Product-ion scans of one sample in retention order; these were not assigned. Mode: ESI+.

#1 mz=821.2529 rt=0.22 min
strong (>30%): 200.2378
medium (5-30%): 644.0197 202.0701 201.2398
weak (<5%): 203.0554

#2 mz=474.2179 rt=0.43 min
strong (>30%): 132.1011 86.0961
medium (5-30%): 270.0934 133.1045
weak (<5%): 136.0611 130.0492 127.0378 87.1005

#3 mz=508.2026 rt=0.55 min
strong (>30%): 166.0858 120.0800
medium (5-30%): 167.0886 149.0595 121.0832
weak (<5%): 131.0483

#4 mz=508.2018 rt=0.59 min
strong (>30%): 166.0854 120.0801
medium (5-30%): 167.0894 149.0587 121.0835
weak (<5%): 131.0488

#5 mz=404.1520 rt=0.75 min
strong (>30%): 404.1525
medium (5-30%): 287.1110 242.0972 200.2386
weak (<5%): 402.1966 333.1161 320.1888 301.0695 246.1147 245.1021 227.0658 224.0860 206.0763 119.0502

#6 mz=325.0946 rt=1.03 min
strong (>30%): 163.0394 144.0797
medium (5-30%): 214.2538 185.1055 164.0424 156.0778 145.0830 145.0290 135.0436
weak (<5%): 174.0864 164.0680 147.0448 145.0499 117.0339

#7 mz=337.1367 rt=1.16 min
strong (>30%): 180.0629
medium (5-30%): 198.0740 181.0654 158.0815
weak (<5%): 182.0782 162.0758 84.0444

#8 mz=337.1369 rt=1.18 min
strong (>30%): 180.0623
medium (5-30%): 198.0721 181.0659 158.0804
weak (<5%): 208.0839 182.0811 162.0758 84.0442

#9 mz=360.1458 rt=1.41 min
strong (>30%): 163.0387
medium (5-30%): 307.0784 164.0433 145.0267 135.0450 127.0365
weak (<5%): 145.0493 115.0405 102.0912 85.0280

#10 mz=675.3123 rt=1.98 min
strong (>30%): 231.1128 158.0960
medium (5-30%): 349.0910 232.1145 214.0865 188.0707
weak (<5%): 350.0981 215.0885 168.0776 159.0996

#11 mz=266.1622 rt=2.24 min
strong (>30%): 123.0436
medium (5-30%): 222.1103 177.0544 145.0275 135.0438 129.1369 124.0466 120.0791 112.1112
weak (<5%): 223.1137 163.0400 137.0609 84.0810 72.0809

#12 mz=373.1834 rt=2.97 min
strong (>30%): 373.1830 177.0548
medium (5-30%): 371.1633 241.1081 195.0696 178.0572 177.0108 160.1034 159.0995 145.0267 97.0267
weak (<5%): 199.0870 181.0512

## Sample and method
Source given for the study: food metagenome
Mass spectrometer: maXis
Sample: method: C18 RP-UHPLC, positive mode, maXis Impact; extract: ethanol
Dataset: GFOP - Food - Plate8 normalLQ
